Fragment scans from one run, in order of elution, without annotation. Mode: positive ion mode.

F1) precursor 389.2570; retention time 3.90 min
387.244   100, 271.701   72, 103.077   63, 280.128   63, 257.110   62, 378.658   60, 387.176   59, 93.057   58
259.088   56, 329.178   56

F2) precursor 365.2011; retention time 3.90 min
168.073   100, 354.211   90, 165.091   85, 277.127   81, 96.054   66, 181.053   66, 363.206   66, 251.115   63
275.138   63, 220.133   58

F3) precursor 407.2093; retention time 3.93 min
318.972   100, 297.236   93, 178.093   90, 265.081   88, 88.069   87, 217.085   85, 319.090   82, 331.673   82
273.166   79, 193.101   77

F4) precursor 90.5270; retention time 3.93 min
88.023   100, 79.019   60, 79.057   34, 88.993   10

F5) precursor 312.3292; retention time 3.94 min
113.130   100, 155.177   53, 85.099   50, 99.117   46, 147.062   34, 114.132   33, 100.115   32, 127.119   30
259.203   30, 253.187   29

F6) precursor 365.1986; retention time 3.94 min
365.196   100, 331.698   93, 363.173   93, 220.075   87, 211.097   82, 225.103   81, 221.132   78, 85.066   76
267.161   75, 89.061   73

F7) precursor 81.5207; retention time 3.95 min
79.002   100, 79.017   100, 79.144   64

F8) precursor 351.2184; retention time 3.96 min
351.216   100, 349.201   16, 330.128   7, 243.935   7, 167.118   7, 349.159   7, 201.040   7, 244.746   6
245.064   6, 343.378   6

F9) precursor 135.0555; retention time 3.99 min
135.055   100, 97.989   14, 108.960   14, 113.967   11, 124.028   10, 127.007   10, 117.070   10, 106.986   9
124.052   4

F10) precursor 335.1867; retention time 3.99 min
335.183   100, 137.057   41, 248.109   30, 314.929   28, 333.162   27, 187.151   24, 291.100   23, 265.064   23
284.988   22, 176.977   22

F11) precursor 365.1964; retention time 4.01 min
365.191   100, 317.117   36, 304.091   33, 363.207   30, 198.037   27, 342.781   24, 166.096   24, 317.181   23
203.061   23, 143.991   22

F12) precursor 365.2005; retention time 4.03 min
314.072   100, 363.210   100, 167.067   99, 297.133   97, 326.679   85, 305.195   82, 151.051   79, 347.187   78
253.142   76, 306.113   76

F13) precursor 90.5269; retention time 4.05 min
88.023   100, 79.016   67, 79.521   37, 76.519   32, 90.527   27, 79.241   25

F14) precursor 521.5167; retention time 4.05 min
498.496   100, 519.278   74, 475.528   53, 507.527   53, 512.035   50, 303.173   43, 155.096   42, 409.729   42
124.083   40, 284.995   40

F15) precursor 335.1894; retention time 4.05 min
93.072   100, 139.068   91, 333.162   88, 153.017   86, 223.091   83, 316.112   83, 328.879   78, 265.070   72
333.177   72, 294.923   69

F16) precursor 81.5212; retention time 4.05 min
79.017   100, 79.071   7

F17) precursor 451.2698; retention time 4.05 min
449.244   100, 177.108   88, 431.235   84, 102.066   79, 443.694   69, 449.730   69, 441.213   67, 168.107   65
328.843   65, 396.173   64

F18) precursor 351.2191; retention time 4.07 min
351.216   100, 231.047   18, 310.097   17, 253.291   17, 349.190   17, 239.068   16, 149.099   16, 225.106   16
146.077   16, 151.068   16

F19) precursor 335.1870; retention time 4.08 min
277.166   100, 161.956   68, 324.168   60, 188.077   54, 88.980   53, 167.068   52, 173.094   52, 325.110   51
221.869   49, 277.210   49

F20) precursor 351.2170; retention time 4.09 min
349.199   100, 239.169   48, 332.919   46, 320.127   40, 173.136   38, 323.098   38, 325.063   38, 330.156   38
307.145   36, 332.189   34

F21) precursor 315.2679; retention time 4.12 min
212.202   100, 213.201   17, 315.270   12, 237.000   7, 279.084   7, 270.909   7, 155.140   7, 162.072   7
213.240   7, 297.191   7

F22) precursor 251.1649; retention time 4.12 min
167.067   100, 93.070   96, 192.944   95, 195.065   91, 112.028   89, 224.105   89, 85.108   86, 75.983   84
143.110   79, 113.134   77

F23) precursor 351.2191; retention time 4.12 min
317.266   100, 256.109   93, 175.077   75, 341.126   70, 198.130   68, 243.190   68, 309.682   64, 329.117   63
272.056   62, 223.097   61

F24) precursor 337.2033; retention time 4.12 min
337.199   100, 335.213   57, 326.122   29, 335.239   27, 227.062   25, 153.069   24, 335.304   22, 315.095   21
283.124   20, 205.090   20

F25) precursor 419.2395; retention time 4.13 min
419.245   100, 117.089   49, 336.127   49, 131.047   47, 377.231   47, 263.097   46, 137.059   45, 313.214   44
226.074   43, 167.069   42

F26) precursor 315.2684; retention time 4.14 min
212.201   100, 315.266   28, 213.202   15, 292.166   10, 212.245   10, 296.112   10, 277.325   9, 149.062   9
254.911   9, 127.069   9

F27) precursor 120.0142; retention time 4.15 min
120.012   100, 107.499   22, 79.983   20, 83.840   16, 107.782   9

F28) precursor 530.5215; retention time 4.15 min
519.514   100, 133.086   52, 232.130   47, 528.623   47, 303.914   46, 515.781   46, 527.217   45, 134.086   43
103.053   42, 236.192   42

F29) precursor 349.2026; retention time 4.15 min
347.176   100, 172.138   67, 333.293   66, 296.218   59, 239.126   55, 223.085   49, 279.157   49, 285.189   49
340.069   49, 309.171   44

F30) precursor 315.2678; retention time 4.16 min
212.200   100, 86.101   24, 253.133   21, 212.231   21, 273.978   21, 95.084   20, 315.265   20, 292.068   20
152.030   19, 243.100   18

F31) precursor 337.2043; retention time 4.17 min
291.069   100, 306.064   66, 335.221   58, 158.102   57, 318.209   54, 239.963   53, 191.127   52, 151.090   51
285.183   51, 194.086   50

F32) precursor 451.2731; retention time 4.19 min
449.257   100, 442.961   37, 293.123   34, 372.131   31, 135.119   31, 166.097   28, 233.146   28, 316.173   28
179.087   26, 322.109   26

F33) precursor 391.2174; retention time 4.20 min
217.110   100, 204.088   97, 155.073   94, 318.965   92, 383.219   79, 389.188   79, 209.044   77, 284.099   74
260.825   73, 373.229   73

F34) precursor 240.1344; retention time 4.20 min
163.070   100, 105.033   64, 177.981   56, 137.049   54, 228.097   44, 164.075   38, 172.117   38, 171.119   35
95.086   34, 231.113   31

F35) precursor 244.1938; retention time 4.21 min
226.182   100, 163.152   35, 180.178   34, 208.168   31, 143.990   29, 105.070   24, 197.126   23, 206.796   19
181.161   18, 220.984   18

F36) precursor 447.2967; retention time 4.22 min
251.134   100, 210.115   90, 335.188   89, 370.112   85, 385.128   85, 174.116   84, 309.168   84, 312.190   84
279.107   76, 445.221   76

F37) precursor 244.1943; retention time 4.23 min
226.177   100, 163.145   44, 198.141   26, 173.146   25, 131.088   23, 199.113   22, 221.064   22, 191.912   21
198.186   21, 226.107   21

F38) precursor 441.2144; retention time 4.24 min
441.211   100, 131.075   21, 425.139   16, 188.102   16, 213.118   16, 144.070   15, 428.454   15, 355.218   15
261.104   14, 416.133   14

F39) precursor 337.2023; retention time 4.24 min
337.199   100, 326.682   34, 95.088   34, 303.145   33, 335.204   32, 233.107   31, 321.167   28, 211.091   27
219.017   25, 256.195   25

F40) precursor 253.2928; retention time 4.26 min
85.102   100, 99.118   62, 231.105   50, 241.185   49, 237.144   48, 176.074   47, 237.242   46, 115.997   45
100.119   44, 234.978   42

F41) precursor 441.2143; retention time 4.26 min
371.238   100, 400.125   100, 155.093   92, 90.980   89, 412.713   89, 174.896   87, 373.152   85, 168.076   84
355.129   82, 321.167   81

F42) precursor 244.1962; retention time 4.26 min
226.181   100, 107.085   36, 137.096   29, 244.193   25, 124.114   25, 208.162   24, 163.150   22, 93.066   22
94.915   22, 95.051   21

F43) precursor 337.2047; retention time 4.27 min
214.954   100, 286.100   98, 229.068   94, 298.149   93, 335.219   91, 172.002   89, 99.117   87, 287.201   83
301.254   83, 175.167   81

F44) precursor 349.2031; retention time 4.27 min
349.198   100, 175.072   43, 222.144   34, 317.153   28, 171.036   26, 208.131   26, 125.060   26, 262.156   26
347.192   26, 347.113   25

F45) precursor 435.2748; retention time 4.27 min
435.271   100, 433.258   32, 175.070   31, 328.151   27, 203.124   26, 377.186   26, 291.117   26, 125.095   24
158.976   24, 417.228   23

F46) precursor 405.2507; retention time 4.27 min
217.142   100, 387.237   53, 402.707   48, 227.123   47, 177.120   39, 385.242   34, 191.078   33, 301.113   32
273.162   32, 97.105   30

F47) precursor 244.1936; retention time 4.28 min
226.178   100, 227.183   73, 152.944   43, 199.186   42, 241.015   41, 227.146   40, 194.122   37, 208.167   36
116.052   34, 162.006   34

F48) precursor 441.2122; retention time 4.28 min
441.212   100, 423.116   35, 224.147   34, 159.111   31, 239.099   31, 211.108   30, 291.128   30, 259.199   29
423.259   29, 315.208   28

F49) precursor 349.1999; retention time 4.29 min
349.200   100, 347.181   52, 135.076   43, 339.146   35, 180.099   34, 342.921   34, 319.182   33, 101.944   29
239.148   29, 161.134   28

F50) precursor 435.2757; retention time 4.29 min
433.232   100, 338.121   58, 133.091   57, 337.120   56, 359.188   56, 155.106   55, 265.176   55, 361.199   55
180.059   51, 347.177   51

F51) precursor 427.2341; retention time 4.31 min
427.228   100, 249.125   30, 269.144   28, 407.711   26, 361.180   25, 268.118   24, 283.091   23, 117.090   23
181.072   23, 361.263   22

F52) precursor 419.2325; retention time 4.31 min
213.107   100, 419.237   98, 387.239   55, 181.047   43, 275.138   42, 417.229   41, 400.113   39, 408.221   37
345.241   35, 401.214   35

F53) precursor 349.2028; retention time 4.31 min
349.199   100, 327.305   48, 315.184   47, 147.084   43, 123.115   43, 237.107   43, 146.087   41, 289.156   39
347.179   38, 219.143   37

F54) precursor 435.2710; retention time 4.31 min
367.969   100, 433.217   100, 433.243   95, 410.240   87, 146.097   85, 163.041   85, 195.127   83, 185.108   67
217.099   66, 367.134   65

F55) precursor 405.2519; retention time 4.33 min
387.233   100, 388.243   41, 227.136   38, 398.254   31, 241.126   30, 373.156   28, 341.181   27, 272.144   26
125.090   26, 245.139   25

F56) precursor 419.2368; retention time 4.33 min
419.241   100, 401.211   47, 361.120   42, 232.148   38, 402.215   37, 97.102   35, 204.899   35, 219.114   35
297.233   35, 327.100   35

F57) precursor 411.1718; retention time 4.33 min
409.238   100, 377.197   96, 140.069   95, 258.022   93, 371.383   93, 393.232   93, 143.098   84, 337.931   82
391.229   82, 103.033   80

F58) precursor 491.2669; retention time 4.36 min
491.266   100, 261.109   57, 489.246   53, 488.758   48, 124.079   42, 318.166   40, 381.888   39, 133.083   38
488.674   37, 242.106   34

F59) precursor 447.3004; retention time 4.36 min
391.199   100, 250.114   91, 299.156   86, 379.820   80, 297.102   78, 245.148   77, 99.006   74, 445.276   72
337.156   71, 257.221   66

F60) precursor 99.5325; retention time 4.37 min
97.030   100, 88.024   77, 89.018   64

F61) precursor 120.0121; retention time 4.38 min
120.011   100, 78.987   45, 106.034   44, 96.996   44, 97.023   38

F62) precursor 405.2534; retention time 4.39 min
387.232   100, 309.203   61, 137.073   45, 189.103   43, 403.721   43, 383.176   41, 293.205   40, 171.109   39
403.677   39, 79.050   39

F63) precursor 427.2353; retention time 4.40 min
427.231   100, 425.260   59, 388.829   52, 350.195   50, 425.230   48, 339.186   45, 363.118   45, 263.165   44
400.169   42, 413.218   42

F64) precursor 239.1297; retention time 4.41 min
197.021   100, 105.035   95, 117.087   85, 185.138   80, 142.119   79, 84.958   75, 163.076   72, 210.182   62
163.080   61, 198.956   61

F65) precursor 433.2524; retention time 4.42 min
227.129   100, 245.138   71, 433.252   56, 397.218   51, 171.104   50, 89.066   29, 415.231   29, 431.248   25
125.101   23, 416.304   23

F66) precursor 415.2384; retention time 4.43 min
171.096   100, 252.077   66, 161.099   64, 377.204   64, 381.131   58, 413.218   55, 295.083   54, 341.137   53
154.094   52, 207.102   51

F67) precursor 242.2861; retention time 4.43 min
242.282   100, 231.143   32, 109.092   31, 231.104   30, 115.141   30, 186.219   29, 225.026   27, 84.960   25
111.083   25, 239.926   25

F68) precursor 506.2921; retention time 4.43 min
326.014   100, 347.695   100, 177.116   97, 241.123   97, 276.151   97, 503.260   95, 137.028   91, 233.790   91
316.859   91, 335.971   89

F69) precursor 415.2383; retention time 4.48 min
415.232   100, 163.112   44, 167.072   32, 188.102   30, 413.274   28, 189.102   26, 179.036   25, 227.133   24
285.183   24, 243.110   24

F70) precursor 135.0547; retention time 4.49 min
135.052   100, 80.787   40, 115.050   26

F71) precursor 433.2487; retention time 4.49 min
227.127   100, 245.138   92, 415.232   78, 416.233   39, 433.252   38, 125.095   27, 397.221   27, 165.063   23
171.104   21, 398.228   21

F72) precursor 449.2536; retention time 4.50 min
449.247   100, 227.126   44, 415.236   38, 118.073   32, 89.057   30, 141.094   30, 430.246   27, 447.233   27
373.994   27, 128.060   26

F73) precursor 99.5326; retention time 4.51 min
79.018   100, 97.026   76, 88.023   66, 97.062   47

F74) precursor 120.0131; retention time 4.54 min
120.012   100, 97.029   34, 108.013   32, 96.993   29, 102.971   28, 78.987   25, 97.989   25

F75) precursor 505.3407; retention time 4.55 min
280.195   100, 277.139   96, 502.835   85, 503.270   82, 117.089   80, 165.091   77, 86.975   74, 89.063   74
491.761   74, 172.112   71

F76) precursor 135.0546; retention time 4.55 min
135.052   100, 116.926   19, 82.106   15

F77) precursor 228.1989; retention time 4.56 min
228.197   100, 175.149   26, 211.166   26, 193.158   21, 151.149   21, 97.102   18, 119.086   16, 111.075   16
137.105   15, 157.103   15

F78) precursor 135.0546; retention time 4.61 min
135.054   100, 116.380   8, 82.059   6

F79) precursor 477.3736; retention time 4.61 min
250.179   100, 251.181   32, 475.216   11, 268.199   11, 267.170   10, 291.154   10, 89.062   9, 247.085   9
422.183   8, 475.273   8

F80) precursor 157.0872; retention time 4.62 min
157.084   100, 106.990   58, 144.022   56, 111.113   44, 80.058   43, 121.095   32

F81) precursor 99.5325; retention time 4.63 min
97.028   100, 79.018   94, 88.022   75, 91.027   56

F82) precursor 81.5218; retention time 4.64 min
79.018   100

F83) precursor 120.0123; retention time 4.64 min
120.011   100, 106.034   40, 113.967   28, 88.022   27, 96.994   27, 108.021   24

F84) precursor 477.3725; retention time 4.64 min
250.179   100, 251.184   24, 278.696   11, 100.111   10, 408.707   10, 249.178   9, 268.085   9, 89.057   9
263.785   9, 287.141   8

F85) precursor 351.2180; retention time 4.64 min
330.164   100, 349.184   81, 349.197   79, 301.072   73, 200.970   71, 193.129   66, 164.076   63, 241.161   63
257.183   63, 305.163   63

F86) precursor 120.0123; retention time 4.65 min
120.011   100, 97.027   17, 106.032   17, 78.988   17, 79.017   16, 96.989   14, 88.023   14, 103.903   7

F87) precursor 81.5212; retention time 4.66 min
79.017   100

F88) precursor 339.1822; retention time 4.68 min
337.123   100, 319.160   89, 314.686   85, 330.110   85, 337.248   85, 285.213   78, 161.053   77, 298.221   75
141.005   66, 157.086   66

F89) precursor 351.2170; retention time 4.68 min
349.195   100, 341.122   61, 329.088   60, 254.886   55, 274.894   49, 284.039   47, 254.200   46, 225.160   45
227.923   44, 208.105   42

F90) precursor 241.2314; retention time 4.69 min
241.230   100, 201.125   46, 229.107   43, 138.048   42, 175.955   41, 214.054   38, 218.014   37, 91.050   34
97.102   34, 221.058   33

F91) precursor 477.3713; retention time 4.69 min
250.177   100, 251.184   20, 467.130   17, 330.919   17, 143.114   15, 221.141   14, 280.181   14, 252.188   13
417.242   13, 131.047   13

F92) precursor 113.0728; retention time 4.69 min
86.058   100

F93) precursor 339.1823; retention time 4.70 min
339.179   100, 320.213   30, 309.133   28, 278.898   27, 228.013   25, 329.081   24, 240.237   24, 135.018   23
337.237   22, 119.080   21

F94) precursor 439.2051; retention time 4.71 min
101.070   100, 295.186   91, 254.039   89, 304.091   89, 351.145   89, 429.179   88, 340.110   83, 267.124   80
422.241   80, 273.162   74

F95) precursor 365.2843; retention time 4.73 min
262.208   100, 307.273   95, 263.218   72, 206.150   57, 193.120   55, 308.281   53, 183.176   52, 358.193   52
226.876   48, 363.165   47

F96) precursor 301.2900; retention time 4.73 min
240.233   100, 241.231   21, 183.170   7, 99.047   5, 99.113   4, 165.165   4, 299.166   4

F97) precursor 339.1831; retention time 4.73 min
339.183   100, 291.219   32, 305.271   31, 322.734   29, 325.082   29, 124.085   27, 296.917   25, 141.090   24
329.088   24, 240.230   23

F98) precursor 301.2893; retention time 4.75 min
240.233   100, 301.285   32, 241.236   13

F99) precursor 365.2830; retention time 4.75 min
240.227   100, 262.217   95, 307.269   89, 308.272   82, 363.215   66, 299.125   65, 107.087   64, 341.071   63
248.873   58, 140.074   56

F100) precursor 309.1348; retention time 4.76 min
141.168   100, 244.072   89, 273.182   84, 237.101   82, 275.194   82, 226.107   79, 265.143   71, 291.211   66
190.079   61, 213.054   61

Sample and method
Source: Homo sapiens
Instrument: maXis
Sample: extract: ethanol-water (1:1); method: C18 reverse phase, ESI positive, maXis; material: swab of mobile phone surface
Dataset: Trace detection of skin molecules on objects Volunteers 12-39 MS/MS Data
Keywords: Skin, Phone, traces.
